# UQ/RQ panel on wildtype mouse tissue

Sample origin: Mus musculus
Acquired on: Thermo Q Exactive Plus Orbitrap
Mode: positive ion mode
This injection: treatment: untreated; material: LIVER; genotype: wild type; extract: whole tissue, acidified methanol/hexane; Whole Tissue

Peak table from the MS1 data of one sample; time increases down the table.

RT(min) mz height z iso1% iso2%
8.89 871.734 3.2e4 - - -
8.89 879.624 3.1e4 - - -
8.89 932.681 2.7e4 - - -
8.89 863.656 2.5e4 1 52 -
8.89 951.695 2.5e4 - - -
8.89 799.569 2.4e4 - - -
8.89 801.592 2.3e4 - - -
8.89 837.599 2.1e4 - - -
8.89 944.721 2.0e4 - - -
8.89 797.569 1.8e4 - - -
8.89 925.718 3.5e4 - - -
8.89 841.694 2.9e4 - - -
8.90 635.459 2.0e4 - - -
8.90 839.671 2.0e4 - - -
8.90 737.536 1.8e4 - - -
8.90 787.610 2.5e4 - - -
8.90 621.438 2.5e4 - - -
8.90 669.428 2.5e4 - - -
8.90 880.641 2.1e4 - - -
8.90 688.528 1.9e4 - - -
8.91 673.487 2.3e4 - - -
8.91 672.536 1.8e4 - - -
8.92 666.640 1.7e4 - - -
8.92 863.658 2.3e4 - - -
8.92 642.513 1.9e4 - - -
8.92 648.472 1.8e4 - - -
8.92 644.503 2.7e4 - - -
8.93 916.695 2.7e4 - - -
8.93 649.453 2.0e4 1 47 -
8.93 787.633 2.6e4 - - -
8.93 737.548 2.0e4 - - -
8.93 890.663 2.2e4 - - -
8.94 839.668 2.5e4 - - -
8.94 925.703 3.6e4 - - -
8.94 899.729 3.2e4 - - -
8.94 801.591 2.5e4 - - -
8.95 610.596 3.2e4 - - -
8.95 947.695 1.8e4 - - -
8.95 679.481 2.4e4 - - -
8.95 673.496 2.2e4 - - -
8.96 677.478 2.0e4 - - -
8.96 773.571 1.9e4 - - -
8.96 945.713 1.8e4 - - -
8.96 799.576 1.8e4 - - -
8.96 605.418 1.8e4 - - -
8.96 942.716 1.8e4 - - -
8.97 615.573 5.4e4 - - -
8.97 733.558 2.1e4 - - -
8.98 786.504 6.0e4 - - -
8.98 669.419 2.6e4 1 28 -
8.98 879.649 2.5e4 1 67 -
8.98 629.478 2.3e4 1 51 -
8.98 837.615 2.0e4 - - -
8.98 903.667 2.0e4 - - -
8.98 615.585 5.0e4 - - -
8.98 737.549 2.0e4 - - -
8.99 871.729 3.2e4 - - -
8.99 929.670 2.6e4 - - -
8.99 801.599 2.1e4 - - -
8.99 844.522 2.5e4 - - -
8.99 949.689 2.5e4 - - -
8.99 945.736 2.1e4 - - -
8.99 880.629 1.8e4 - - -
8.99 683.429 1.7e4 - - -
9.00 813.614 2.5e4 - - -
9.00 927.703 3.3e4 - - -
9.00 811.600 3.1e4 - - -
9.00 757.575 2.4e4 - - -
9.00 632.642 2.4e4 - - -
9.00 737.541 2.0e4 - - -
9.00 770.567 1.7e4 - - -
9.00 839.662 1.9e4 - - -
9.01 649.449 2.2e4 1 50 -
9.01 812.624 1.9e4 - - -
9.01 854.564 3.4e4 - - -
9.01 605.421 1.9e4 - - -
9.02 940.740 3.0e4 - - -
9.02 949.705 2.3e4 - - -
9.02 799.584 1.9e4 - - -
9.02 839.671 1.8e4 - - -
9.03 872.740 1.7e4 - - -
9.03 615.573 5.4e4 - - -
9.03 645.453 2.0e4 - - -
9.03 811.589 3.1e4 - - -
9.03 752.514 2.2e4 - - -
9.03 953.728 1.8e4 1 54 -
9.03 871.734 3.2e4 - - -
9.03 844.529 2.5e4 - - -
9.04 925.690 3.3e4 - - -
9.04 941.711 2.9e4 1 70 -
9.04 899.748 2.4e4 - - -
9.04 839.653 1.8e4 - - -
9.04 949.687 1.7e4 - - -
9.04 887.688 3.3e4 - - -
9.04 916.692 2.6e4 - - -
9.04 820.537 2.4e4 - - -
9.04 945.726 1.9e4 - - -
9.04 629.482 1.8e4 - - -
9.04 903.663 2.1e4 - - -
9.04 768.549 2.1e4 - - -
